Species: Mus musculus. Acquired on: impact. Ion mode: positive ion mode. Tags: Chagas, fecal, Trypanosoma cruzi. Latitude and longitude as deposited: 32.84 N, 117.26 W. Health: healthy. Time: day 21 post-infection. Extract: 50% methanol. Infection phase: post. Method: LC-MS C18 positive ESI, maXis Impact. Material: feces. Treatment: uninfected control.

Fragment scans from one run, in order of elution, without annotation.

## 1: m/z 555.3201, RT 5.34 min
{"mass_to_charge": [85.034, 91.059, 105.075, 119.090, 122.032, 130.055, 130.091, 133.106, 144.106, 160.048, 164.042, 189.168, 243.150, 333.210, 394.296, 426.271, 553.293, 555.312], "height": [8, 4, 4, 8, 6, 14, 4, 7, 12, 3, 5, 17, 5, 8, 4, 3, 4, 100]}

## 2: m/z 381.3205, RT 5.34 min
{"mass_to_charge": [72.087, 135.085, 147.085, 149.101, 151.080, 163.079, 165.096, 175.116, 177.096, 247.210, 257.193, 275.204, 292.231, 346.277, 347.281, 363.304, 364.306, 381.315], "height": [9, 14, 8, 9, 44, 44, 9, 10, 8, 13, 14, 36, 33, 85, 18, 100, 18, 11]}

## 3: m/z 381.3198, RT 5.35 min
{"mass_to_charge": [72.088, 123.085, 135.085, 149.101, 151.080, 163.081, 164.080, 165.096, 175.118, 177.095, 247.211, 257.194, 275.205, 292.231, 346.277, 347.281, 363.304, 364.307], "height": [13, 12, 27, 16, 69, 65, 13, 14, 15, 11, 21, 15, 44, 38, 100, 23, 96, 17]}

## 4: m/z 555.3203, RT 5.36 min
{"mass_to_charge": [85.035, 91.061, 105.074, 119.090, 122.032, 130.055, 130.092, 133.106, 144.106, 147.121, 164.042, 183.068, 189.168, 203.183, 243.150, 333.208, 426.269, 553.299], "height": [52, 16, 33, 44, 34, 97, 23, 24, 47, 30, 35, 19, 87, 26, 18, 100, 16, 21]}

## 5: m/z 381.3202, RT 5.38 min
{"mass_to_charge": [135.085, 147.086, 149.101, 151.080, 163.080, 164.080, 165.094, 175.116, 177.095, 187.116, 247.209, 257.193, 275.204, 292.231, 346.277, 347.281, 363.304, 364.306], "height": [20, 11, 13, 60, 52, 10, 13, 18, 11, 10, 16, 18, 37, 33, 100, 21, 96, 20]}

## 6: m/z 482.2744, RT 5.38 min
{"mass_to_charge": [86.102, 158.102, 160.081, 169.138, 176.111, 177.114, 188.147, 241.159, 245.170, 279.174, 289.194, 290.198, 317.184, 318.189, 335.193, 336.196, 353.203, 354.207], "height": [13, 19, 7, 9, 50, 8, 23, 7, 11, 6, 41, 10, 23, 5, 100, 17, 76, 12]}

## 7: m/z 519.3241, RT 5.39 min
{"mass_to_charge": [137.062, 142.944, 188.076, 317.160, 335.189, 353.203, 367.303, 425.306, 445.279, 446.281, 447.295, 448.299, 449.303, 451.495, 499.342, 516.336, 517.300, 517.350], "height": [2, 2, 2, 1, 3, 1, 3, 2, 24, 5, 100, 24, 4, 1, 1, 6, 43, 19]}

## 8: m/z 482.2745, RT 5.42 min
{"mass_to_charge": [86.102, 123.049, 147.121, 158.101, 169.136, 176.111, 188.148, 241.159, 245.168, 289.194, 317.185, 318.186, 335.193, 336.195, 339.186, 353.203, 354.208, 463.241], "height": [4, 4, 5, 8, 5, 25, 11, 10, 7, 20, 24, 5, 100, 18, 4, 79, 15, 4]}

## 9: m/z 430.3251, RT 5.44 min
{"mass_to_charge": [85.035, 133.106, 135.121, 144.106, 145.107, 147.122, 159.122, 161.137, 205.201, 247.173, 287.225, 325.241, 355.265, 356.270, 373.276, 374.280, 411.224, 430.319], "height": [53, 9, 9, 10, 10, 14, 9, 12, 9, 10, 26, 17, 50, 37, 18, 14, 18, 100]}

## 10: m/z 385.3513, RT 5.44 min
{"mass_to_charge": [72.088, 81.076, 93.075, 95.091, 107.091, 109.108, 121.105, 133.105, 135.121, 147.122, 157.108, 332.298, 350.308, 351.312, 365.311, 367.335, 368.339, 383.244], "height": [11, 6, 3, 4, 4, 3, 4, 4, 6, 4, 5, 9, 100, 26, 3, 62, 8, 34]}

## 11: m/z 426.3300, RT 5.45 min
{"mass_to_charge": [107.091, 119.091, 133.106, 145.106, 147.122, 159.122, 161.137, 199.152, 213.168, 245.157, 247.173, 261.190, 337.256, 355.266, 356.270, 373.277, 374.280, 411.221], "height": [4, 4, 6, 6, 9, 8, 9, 4, 8, 7, 9, 6, 6, 100, 26, 30, 7, 7]}

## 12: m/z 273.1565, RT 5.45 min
{"mass_to_charge": [70.073, 88.083, 91.062, 102.097, 105.075, 106.092, 107.091, 143.087, 145.106, 147.121, 170.080, 206.114, 224.129, 230.253, 239.186, 256.266, 257.272, 271.125], "height": [30, 57, 45, 49, 33, 96, 35, 29, 94, 32, 44, 38, 48, 29, 32, 100, 32, 30]}

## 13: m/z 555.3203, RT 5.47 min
{"mass_to_charge": [85.034, 119.091, 122.032, 130.092, 133.107, 144.107, 164.042, 183.070, 189.168, 203.184, 243.151, 274.115, 333.210, 334.212, 378.268, 394.297, 426.271, 555.312], "height": [20, 5, 5, 12, 5, 11, 5, 6, 8, 6, 4, 6, 23, 5, 4, 4, 3, 100]}

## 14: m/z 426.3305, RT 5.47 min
{"mass_to_charge": [119.091, 133.106, 145.107, 147.122, 159.121, 161.137, 199.151, 211.153, 213.168, 245.157, 247.173, 261.189, 337.257, 355.267, 356.270, 373.277, 374.279, 411.223], "height": [3, 4, 6, 6, 6, 6, 4, 3, 8, 6, 6, 5, 5, 100, 23, 17, 4, 5]}

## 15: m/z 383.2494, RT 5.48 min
{"mass_to_charge": [72.089, 95.090, 109.106, 135.085, 145.105, 147.086, 151.080, 159.124, 163.080, 257.195, 275.203, 292.233, 346.277, 350.309, 363.305, 364.309, 367.333, 381.264], "height": [11, 15, 13, 17, 13, 10, 37, 12, 28, 15, 23, 11, 59, 100, 42, 17, 48, 11]}

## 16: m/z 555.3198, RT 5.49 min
{"mass_to_charge": [85.034, 105.075, 119.090, 122.032, 130.091, 133.106, 144.106, 164.043, 183.070, 189.168, 203.184, 231.179, 274.115, 333.209, 334.213, 378.267, 426.271, 555.312], "height": [28, 4, 7, 6, 12, 4, 13, 5, 7, 9, 6, 4, 7, 24, 7, 4, 4, 100]}

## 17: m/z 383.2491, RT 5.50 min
{"mass_to_charge": [72.087, 95.091, 109.106, 121.106, 126.095, 133.106, 135.087, 145.105, 163.079, 275.206, 318.284, 346.279, 347.279, 350.309, 363.306, 367.332, 381.311, 383.244], "height": [16, 16, 18, 15, 14, 12, 12, 12, 17, 11, 15, 59, 14, 51, 51, 19, 12, 100]}

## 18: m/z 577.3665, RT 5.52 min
{"mass_to_charge": [131.075, 289.194, 505.337, 506.341, 507.343, 577.358], "height": [1, 1, 35, 10, 2, 100]}

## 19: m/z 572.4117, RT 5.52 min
{"mass_to_charge": [85.072, 103.081, 117.096, 131.075, 132.079, 142.945, 175.139, 189.117, 233.181, 247.160, 305.200, 455.314, 471.284, 472.284, 489.289, 492.335, 505.337, 555.379], "height": [1, 16, 11, 100, 9, 3, 7, 12, 2, 4, 2, 2, 3, 1, 3, 3, 48, 1]}

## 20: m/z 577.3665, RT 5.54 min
{"mass_to_charge": [447.294, 505.337, 506.340, 507.343], "height": [1, 100, 28, 5]}

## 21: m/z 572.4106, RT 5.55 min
{"mass_to_charge": [103.080, 115.080, 117.096, 131.075, 132.078, 133.079, 171.107, 175.137, 189.117, 190.120, 219.165, 233.179, 247.159, 305.198, 471.281, 489.290, 505.336, 506.341], "height": [16, 1, 7, 100, 9, 1, 2, 5, 9, 1, 2, 1, 3, 2, 2, 1, 47, 1]}

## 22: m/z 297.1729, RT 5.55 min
{"mass_to_charge": [91.060, 123.049, 124.051, 125.059, 133.021, 133.057, 134.066, 135.121, 137.064, 153.073, 154.079, 174.096, 201.101, 203.117, 209.074, 232.137, 249.105, 261.157], "height": [5, 100, 9, 7, 7, 5, 5, 5, 7, 10, 19, 39, 6, 36, 8, 17, 6, 7]}

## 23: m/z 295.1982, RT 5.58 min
{"mass_to_charge": [81.077, 105.075, 123.049, 131.090, 133.022, 133.106, 134.064, 137.063, 151.117, 153.074, 154.080, 163.083, 174.094, 191.065, 203.117, 209.074, 224.128, 232.137], "height": [9, 7, 100, 10, 7, 9, 13, 8, 8, 7, 25, 8, 32, 12, 45, 10, 12, 14]}

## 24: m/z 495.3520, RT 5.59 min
{"mass_to_charge": [85.035, 107.093, 128.075, 133.107, 147.120, 149.068, 149.101, 159.122, 183.192, 189.131, 255.174, 331.232, 334.246, 413.264, 432.317, 477.334, 492.336, 493.336], "height": [16, 15, 20, 17, 13, 15, 73, 15, 28, 42, 100, 23, 14, 13, 19, 37, 28, 23]}

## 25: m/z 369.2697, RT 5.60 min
{"mass_to_charge": [81.077, 95.091, 105.077, 107.091, 109.106, 121.106, 133.106, 135.122, 145.106, 157.109, 159.120, 171.121, 254.208, 334.319, 353.247, 355.266, 367.246, 369.264], "height": [4, 5, 4, 7, 4, 5, 6, 7, 7, 5, 6, 5, 4, 10, 4, 9, 14, 100]}

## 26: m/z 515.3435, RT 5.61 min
{"mass_to_charge": [149.102, 180.106, 184.078, 195.103, 347.129, 413.241, 429.232, 431.251, 432.251, 447.245, 449.260, 450.264, 465.255, 467.271, 468.273, 512.339, 513.320, 515.336], "height": [2, 2, 3, 5, 2, 5, 2, 15, 2, 2, 22, 4, 4, 18, 3, 2, 11, 100]}

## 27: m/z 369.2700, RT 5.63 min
{"mass_to_charge": [95.091, 105.077, 107.091, 131.091, 133.104, 145.107, 147.120, 159.122, 161.137, 185.137, 211.153, 213.168, 228.051, 247.168, 334.314, 335.320, 355.264, 367.249], "height": [15, 7, 8, 10, 9, 13, 20, 16, 11, 17, 10, 11, 14, 10, 23, 8, 14, 100]}

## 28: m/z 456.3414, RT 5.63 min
{"mass_to_charge": [85.034, 121.107, 133.106, 135.122, 144.107, 147.122, 149.101, 149.137, 161.137, 175.153, 189.132, 259.209, 277.221, 278.224, 361.240, 379.250, 449.260, 456.335], "height": [25, 10, 5, 11, 11, 6, 12, 5, 5, 4, 4, 6, 23, 5, 6, 8, 8, 100]}

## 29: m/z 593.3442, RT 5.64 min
{"mass_to_charge": [124.081, 180.107, 181.109, 303.174, 304.177, 305.187, 343.169, 344.175, 345.180, 373.239, 457.258, 458.263, 462.271, 468.253, 469.254, 470.269, 516.333, 591.331], "height": [8, 100, 12, 48, 10, 2, 15, 10, 4, 3, 38, 7, 2, 9, 3, 4, 3, 4]}

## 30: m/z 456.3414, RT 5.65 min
{"mass_to_charge": [85.034, 95.091, 109.107, 121.106, 133.107, 135.122, 144.107, 147.122, 149.101, 149.137, 161.138, 165.132, 259.209, 277.220, 278.223, 361.240, 379.250, 456.335], "height": [36, 5, 4, 13, 6, 12, 12, 6, 12, 6, 5, 5, 5, 27, 6, 7, 9, 100]}
